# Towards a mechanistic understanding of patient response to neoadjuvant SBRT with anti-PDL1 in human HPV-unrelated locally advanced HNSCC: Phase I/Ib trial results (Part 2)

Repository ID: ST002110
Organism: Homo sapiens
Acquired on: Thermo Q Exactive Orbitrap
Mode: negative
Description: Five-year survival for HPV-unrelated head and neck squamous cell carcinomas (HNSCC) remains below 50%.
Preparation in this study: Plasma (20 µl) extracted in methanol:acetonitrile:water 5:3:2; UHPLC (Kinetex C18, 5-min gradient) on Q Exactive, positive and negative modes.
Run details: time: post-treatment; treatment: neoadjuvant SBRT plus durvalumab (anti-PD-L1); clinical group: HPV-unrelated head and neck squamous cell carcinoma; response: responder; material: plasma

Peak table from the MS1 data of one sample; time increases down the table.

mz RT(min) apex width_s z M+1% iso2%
398.153 1.55 4.7e3 4 - - -
348.000 1.56 2.2e4 41 - - -
158.126 1.56 1.2e4 18 - - -
282.106 1.56 7.9e3 6 - - -
165.041 1.56 6.0e3 10 - - -
96.027 1.56 6.0e3 7 - - -
126.038 1.56 5.0e3 4 - - -
267.087 1.57 6.5e3 5 - - -
216.033 1.58 3.5e4 6 - - -
161.947 1.59 6.3e3 20 - - -
238.834 1.59 5.7e3 7 - - -
151.025 1.59 4.9e3 5 - - -
188.985 1.60 6.5e4 6 - - -
98.011 1.60 7.3e3 19 - - -
167.020 1.60 7.1e3 8 - - -
124.998 1.60 6.8e3 3 - - -
123.030 1.60 6.5e3 9 - - -
115.002 1.60 6.2e3 7 - - -
239.077 1.60 6.0e3 6 - - -
162.019 1.60 4.8e3 3 - - -
89.034 1.60 4.8e3 4 - - -
222.955 1.61 6.8e3 5 - - -
186.953 1.61 6.3e3 9 - - -
150.001 1.61 6.0e3 7 - - -
161.979 1.61 5.4e3 5 - - -
217.017 1.63 1.0e4 6 - - -
131.035 1.63 7.9e3 3 - - -
127.013 1.64 2.2e4 55 - - -
121.998 1.64 8.6e3 7 - - -
280.920 1.64 6.1e3 5 - - -
130.013 1.64 5.4e3 4 - - -
92.926 1.65 1.5e4 13 - - -
130.965 1.65 9.1e3 25 - - -
240.981 1.65 8.3e3 7 - - -
107.995 1.66 8.9e3 7 - - -
82.016 1.66 6.8e3 7 - - -
204.919 1.66 5.4e3 3 - - -
190.928 1.67 3.7e4 21 - - -
346.993 1.67 1.2e4 42 - - -
131.035 1.67 9.6e3 3 - - -
156.920 1.67 7.6e3 20 - - -
119.060 1.67 7.0e3 9 - - -
96.027 1.67 5.9e3 2 - - -
266.834 1.67 5.2e3 10 - - -
86.023 1.67 2.3e5 46 1 3 -
91.029 1.67 1.9e5 7 - - -
74.023 1.67 1.6e5 43 - - -
114.018 1.67 5.9e4 55 - - -
116.034 1.67 5.6e4 19 - - -
102.018 1.67 4.6e4 42 - - -
76.986 1.67 4.5e4 36 - - -
152.977 1.67 2.8e4 7 - - -
163.951 1.67 2.3e4 41 - - -
128.958 1.67 2.0e4 6 - - -
207.941 1.67 1.6e4 18 - - -
221.957 1.67 1.5e4 12 - - -
118.931 1.67 1.1e4 39 - - -
218.949 1.67 1.0e4 8 - - -
140.001 1.67 8.7e3 22 - - -
175.951 1.67 8.0e3 24 - - -
184.915 1.67 8.0e3 6 - - -
194.988 1.67 7.5e3 3 - - -
207.945 1.67 6.9e3 3 - - -
171.001 1.67 6.8e3 4 - - -
145.922 1.67 6.8e3 6 - - -
123.038 1.67 6.6e3 7 - - -
128.003 1.67 6.5e3 5 - - -
146.995 1.67 5.3e3 5 - - -
180.972 1.68 1.6e4 6 - - -
171.019 1.68 7.7e3 33 - - -
102.955 1.69 7.4e4 8 - - -
117.054 1.69 4.1e4 27 - - -
90.018 1.69 3.7e4 41 - - -
157.011 1.69 1.4e4 7 - - -
185.154 1.69 1.2e4 50 - - -
119.945 1.69 9.2e3 6 - - -
324.946 1.69 9.2e3 5 - - -
280.989 1.69 7.0e3 4 - - -
125.054 1.69 7.0e3 20 - - -
296.952 1.69 6.9e3 7 - - -
268.868 1.69 6.9e3 4 - - -
126.934 1.69 6.4e3 5 - - -
148.964 1.69 6.2e3 4 - - -
158.977 1.70 2.2e5 49 1 11 -
115.919 1.70 1.2e5 19 - - -
242.943 1.70 9.3e4 7 - - -
256.959 1.70 4.3e4 9 - - -
73.039 1.70 2.9e4 41 - - -
90.932 1.70 2.6e4 41 - - -
192.928 1.70 2.4e4 9 - - -
91.930 1.70 1.5e4 18 - - -
226.965 1.70 1.4e4 6 - - -
207.926 1.70 1.4e4 32 - - -
196.910 1.70 1.2e4 13 - - -
204.966 1.70 1.2e4 12 - - -
270.975 1.70 9.3e3 16 - - -
141.066 1.70 8.4e3 12 - - -
66.016 1.70 6.6e3 18 - - -
164.926 1.71 1.4e5 18 - - -
178.948 1.71 4.2e4 20 - - -
104.952 1.71 2.4e4 7 - - -
218.982 1.71 2.1e4 24 - - -
220.886 1.71 1.5e4 44 - - -
310.931 1.71 1.4e4 6 - - -
232.973 1.71 1.2e4 11 - - -
218.006 1.71 1.0e4 14 - - -
182.056 1.71 9.5e3 9 - - -
96.044 1.71 9.0e3 28 - - -
100.003 1.72 6.9e4 56 - - -
149.936 1.72 4.6e4 20 - - -
146.937 1.72 4.3e4 20 - - -
166.923 1.72 4.2e4 20 - - -
193.926 1.72 3.9e4 14 - - -
304.914 1.72 3.8e4 6 - - -
146.922 1.72 2.9e4 35 - - -
113.988 1.72 2.3e4 8 - - -
246.886 1.72 1.7e4 18 - - -
116.053 1.72 1.5e4 37 - - -
114.038 1.72 1.5e4 37 - - -
309.823 1.72 1.4e4 19 - - -
288.936 1.72 1.2e4 12 - - -
100.022 1.72 1.2e4 20 - - -
191.945 1.72 1.2e4 4 - - -
232.914 1.72 1.1e4 8 - - -
170.056 1.72 1.0e4 14 - - -
206.980 1.72 8.6e3 7 - - -
165.836 1.72 8.4e3 2 - - -
208.939 1.72 7.0e3 8 - - -
130.086 1.72 2.4e4 1 - - -
138.018 1.72 1.1e4 19 - - -
237.113 1.73 1.9e5 1 - - -
129.054 1.73 1.6e5 9 - - -
241.119 1.73 1.6e5 2 - - -
65.013 1.73 1.3e5 46 - - -
191.107 1.73 9.1e4 2 - - -
72.008 1.73 7.9e4 56 - - -
131.070 1.73 7.3e4 2 - - -
160.934 1.73 6.7e4 4 - - -
145.061 1.73 5.6e4 2 - - -
140.045 1.73 5.3e4 19 - - -
164.071 1.73 5.2e4 2 - - -
87.018 1.73 5.0e4 22 - - -
217.108 1.74 2.4e5 1 - - -
353.122 1.74 2.3e5 1 - - -
298.807 1.74 2.2e5 45 - - -
232.059 1.74 2.2e5 1 - - -
257.139 1.74 2.1e5 2 - - -
95.024 1.74 1.7e5 43 - - -
271.070 1.74 1.7e5 1 - - -
137.023 1.74 1.6e5 1 - - -
259.155 1.74 1.3e5 2 - - -
193.122 1.74 1.3e5 1 - - -
243.123 1.74 1.3e5 2 - - -
100.932 1.74 1.3e5 2 - - -
229.108 1.74 1.3e5 2 - - -
189.112 1.74 1.1e5 2 - - -
245.139 1.74 7.7e4 2 - - -
275.114 1.74 7.5e4 1 - - -
215.092 1.74 6.0e4 3 - - -
171.138 1.74 5.4e4 30 - - -
98.034 1.74 5.2e4 10 - - -
273.134 1.74 5.1e4 2 - - -
247.119 1.74 5.0e4 1 - - -
137.034 1.74 4.9e4 48 - - -
242.140 1.74 4.7e4 1 - - -
227.092 1.74 4.4e4 2 - - -
285.134 1.74 4.4e4 2 - - -
164.045 1.74 4.0e4 7 - - -
271.119 1.74 3.9e4 2 - - -
129.029 1.74 3.5e4 43 - - -
245.103 1.74 3.5e4 1 - - -
119.024 1.74 3.5e4 53 - - -
139.050 1.74 3.3e4 16 - - -
92.973 1.74 3.1e4 11 - - -
94.028 1.74 3.0e4 6 - - -
110.023 1.74 2.8e4 43 - - -
112.039 1.74 2.7e4 11 - - -
183.066 1.74 2.6e4 3 - - -
244.931 1.74 2.5e4 35 - - -
201.077 1.74 2.0e4 2 - - -
124.050 1.74 2.3e5 9 - - -
193.035 1.74 2.2e5 1 - - -
190.948 1.74 2.0e5 1 - - -
143.070 1.74 2.0e5 2 - - -
539.249 1.74 1.9e5 1 - - -
433.127 1.74 1.7e5 1 - - -
541.265 1.74 1.7e5 1 1 23 -
130.065 1.74 1.6e5 2 - - -
157.122 1.74 1.5e5 19 - - -
651.263 1.74 1.5e5 1 - - -
115.039 1.74 1.4e5 21 - - -
262.620 1.74 1.4e5 1 - - -
110.035 1.74 1.4e5 21 - - -
145.086 1.74 9.8e4 3 - - -
497.075 1.74 9.4e4 1 - - -
199.097 1.74 9.3e4 2 - - -
82.040 1.74 9.3e4 22 - - -
225.113 1.74 9.1e4 1 - - -
197.081 1.74 7.5e4 3 - - -
105.044 1.74 7.5e4 3 - - -
223.097 1.74 6.6e4 5 - - -
275.150 1.74 6.0e4 1 - - -
211.097 1.74 5.9e4 7 - - -
227.129 1.74 5.6e4 2 - - -
100.039 1.74 5.5e4 20 - - -
135.044 1.74 5.1e4 2 - - -
299.150 1.74 4.9e4 1 - - -
133.039 1.74 4.8e4 4 - - -
259.119 1.74 4.6e4 2 - - -
241.108 1.74 3.9e4 2 - - -
135.055 1.74 3.7e4 4 - - -
217.144 1.74 3.7e4 1 - - -
213.077 1.74 3.7e4 2 - - -
117.018 1.74 3.6e4 10 - - -
383.134 1.74 3.4e4 1 - - -
80.964 1.74 3.4e4 1 - - -
166.061 1.74 3.1e4 6 - - -
99.007 1.74 3.0e4 10 - - -
146.071 1.74 2.9e4 3 - - -
108.055 1.74 2.8e4 2 - - -
177.077 1.74 2.7e4 3 - - -
179.056 1.74 2.4e4 4 - - -
141.054 1.74 2.1e4 3 - - -
144.044 1.74 1.9e4 3 - - -
87.007 1.75 2.5e5 5 - - -
311.666 1.75 2.4e5 1 - - -
336.135 1.75 1.9e5 1 1 16 -
123.055 1.75 1.1e5 15 - - -
279.614 1.75 1.1e5 1 - - -
303.145 1.75 1.1e5 2 - - -
527.108 1.75 1.1e5 2 - - -
155.070 1.75 1.0e5 2 - - -
183.102 1.75 8.0e4 2 - - -
269.150 1.75 7.8e4 1 - - -
258.171 1.75 7.3e4 2 - - -
142.065 1.75 6.9e4 1 - - -
435.123 1.75 6.3e4 1 - - -
248.973 1.75 6.2e4 1 - - -
71.012 1.75 5.9e4 4 - - -
288.619 1.75 5.2e4 1 - - -
525.270 1.75 5.1e4 1 - - -
213.086 1.75 4.5e4 2 - - -
72.992 1.75 3.9e4 2 - - -
160.050 1.75 3.4e4 3 - - -
79.029 1.75 2.9e4 6 - - -
155.107 1.75 2.7e4 4 - - -
146.035 1.75 2.4e4 14 - - -
158.955 1.75 1.9e4 5 - - -
294.812 1.75 1.8e4 13 - - -
79.955 1.75 2.3e5 2 - - -
270.171 1.75 2.0e5 1 - - -
185.074 1.75 1.7e5 2 - - -
387.185 1.75 1.1e5 2 - - -
481.244 1.75 9.7e4 1 - - -
289.075 1.75 8.8e4 2 - - -
583.256 1.75 6.9e4 2 - - -
194.082 1.75 3.5e4 1 - - -
439.162 1.75 3.2e4 2 - - -
212.979 1.76 2.4e5 2 - - -
226.017 1.76 1.5e5 2 - - -
146.960 1.76 2.3e5 2 - - -
415.197 1.76 1.9e5 2 - - -
192.082 1.76 1.3e5 2 2 24 -
255.631 1.76 1.3e5 1 - - -
200.129 1.76 1.3e5 3 - - -
395.135 1.76 1.2e5 2 1 27 -
333.145 1.76 1.0e5 1 - - -
399.166 1.76 9.5e4 3 - - -
169.086 1.76 6.8e4 4 - - -
367.139 1.76 4.4e4 3 - - -
217.002 1.77 2.3e5 3 - - -
81.033 1.77 2.2e5 1 - - -
389.137 1.77 2.0e5 1 - - -
289.165 1.77 1.9e5 1 - - -
593.245 1.77 1.5e5 1 - - -
215.002 1.77 1.2e5 1 - - -
613.359 1.77 8.1e4 1 - - -
172.993 1.77 8.0e4 3 - - -
271.155 1.77 7.0e4 5 - - -
165.055 1.77 6.9e4 2 - - -
429.069 1.77 4.4e4 2 - - -
160.953 1.77 4.0e4 10 - - -
607.273 1.78 1.9e5 1 - - -
511.291 1.78 1.6e5 1 - - -
255.233 1.78 1.0e5 24 - - -
277.129 1.78 9.5e4 2 - - -
637.322 1.78 9.4e4 2 - - -
291.079 1.78 9.4e4 2 - - -
537.178 1.78 8.8e4 1 - - -
345.104 1.78 6.6e4 3 - - -
367.098 1.78 5.0e4 2 - - -
331.176 1.78 4.4e4 2 - - -
351.052 1.78 4.1e4 2 - - -
155.001 1.78 2.8e4 4 - - -
91.002 1.78 2.6e4 3 - - -
145.049 1.78 1.9e5 2 - - -
230.832 1.78 1.4e5 2 - - -
217.017 1.78 8.9e4 2 - - -
172.105 1.78 6.2e4 7 - - -
291.067 1.78 5.9e4 2 - - -
177.102 1.78 5.0e4 3 - - -
561.223 1.78 3.9e4 1 - - -
531.228 1.78 3.8e4 2 - - -
325.166 1.78 3.5e4 4 - - -
139.075 1.78 2.7e4 5 - - -
99.044 1.78 2.4e4 7 - - -
142.050 1.78 2.3e4 17 - - -
331.049 1.79 2.0e5 2 - - -
213.113 1.79 1.6e5 3 - - -
231.415 1.79 1.3e5 2 - - -
101.059 1.79 1.3e5 2 - - -
443.156 1.79 1.2e5 1 - - -
143.107 1.79 1.2e5 11 - - -
613.287 1.79 1.2e5 1 - - -
275.131 1.79 1.1e5 2 - - -
313.127 1.79 1.0e5 2 - - -
627.374 1.79 9.7e4 2 - - -
215.038 1.79 9.4e4 1 - - -
300.100 1.79 9.4e4 6 - - -
549.187 1.79 9.4e4 2 - - -
334.047 1.79 8.4e4 2 - - -
283.155 1.79 7.0e4 2 - - -
315.076 1.79 6.4e4 2 - - -
179.070 1.79 6.1e4 4 - - -
196.842 1.79 5.7e4 3 - - -
321.147 1.79 5.2e4 2 - - -
343.995 1.79 5.1e4 9 - - -
509.274 1.79 4.5e4 2 - - -
315.085 1.79 4.3e4 2 - - -
269.139 1.79 4.1e4 5 - - -
177.967 1.79 3.5e4 7 - - -
93.000 1.79 3.5e4 5 - - -
157.068 1.79 3.4e4 3 - - -
391.176 1.79 3.1e4 2 - - -
469.227 1.79 3.0e4 2 - - -
160.938 1.79 2.7e4 24 - - -
201.112 1.79 2.2e5 2 - - -
567.317 1.79 1.9e5 2 1 17 -
193.035 1.79 1.8e5 1 - - -
621.240 1.79 9.2e4 1 - - -
313.119 1.79 8.1e4 2 - - -
175.079 1.79 7.5e4 4 - - -
141.091 1.79 7.2e4 3 - - -
363.061 1.79 7.1e4 3 - - -
259.028 1.79 7.1e4 1 - - -
204.945 1.79 6.9e4 2 - - -
497.276 1.79 6.8e4 1 - - -
118.926 1.79 6.6e4 19 - - -
195.066 1.79 6.4e4 4 - - -
73.028 1.79 6.2e4 3 - - -
162.066 1.79 5.6e4 5 - - -
165.077 1.79 4.0e4 4 - - -
110.023 1.79 3.2e4 3 - - -
181.086 1.79 2.9e4 7 - - -
135.970 1.79 2.7e4 2 - - -
163.952 1.79 2.2e4 2 - - -
193.910 1.80 2.3e4 2 - - -
453.249 1.80 2.4e5 2 1 27 -
229.054 1.80 2.0e5 1 - - -
262.160 1.80 1.8e5 1 - - -
225.113 1.80 1.2e5 1 - - -
475.231 1.80 1.2e5 2 1 26 -
300.044 1.80 8.0e4 3 - - -
417.132 1.80 5.3e4 2 - - -
449.143 1.80 5.3e4 1 - - -
205.098 1.80 4.0e4 1 - - -
287.150 1.80 3.4e4 3 - - -
193.086 1.80 2.9e4 3 - - -
256.155 1.80 1.9e4 1 - - -
162.838 1.80 1.8e4 2 - - -
115.005 1.80 1.7e4 7 - - -
363.942 1.81 2.2e5 3 1 14 63
144.922 1.81 1.1e5 4 - - -
279.077 1.81 1.0e5 3 - - -
91.039 1.81 9.0e4 2 - - -
365.092 1.81 8.7e4 2 - - -
115.919 1.81 8.6e4 8 - - -
295.097 1.81 7.6e4 2 - - -
539.180 1.81 6.9e4 2 - - -
255.088 1.81 6.1e4 2 - - -
114.933 1.81 5.0e4 55 - - -
625.261 1.81 4.0e4 2 - - -
305.080 1.81 3.2e4 2 - - -
279.048 1.81 1.9e4 2 - - -
310.160 1.81 2.0e5 1 2 46 -
100.932 1.81 1.9e5 3 - - -
117.927 1.81 1.9e5 55 - - -
160.934 1.81 1.8e5 2 - - -
107.049 1.81 1.7e5 2 - - -
227.128 1.81 1.5e5 5 - - -
317.106 1.81 1.5e5 2 1 14 -
401.916 1.81 1.5e5 3 1 16 -
163.112 1.81 1.1e5 1 - - -
153.867 1.81 1.1e5 3 - - -
208.105 1.81 8.0e4 1 - - -
276.054 1.81 7.9e4 3 - - -
321.043 1.81 7.7e4 1 - - -
371.189 1.81 7.1e4 2 - - -
619.244 1.81 7.1e4 2 - - -
99.924 1.81 6.6e4 3 - - -
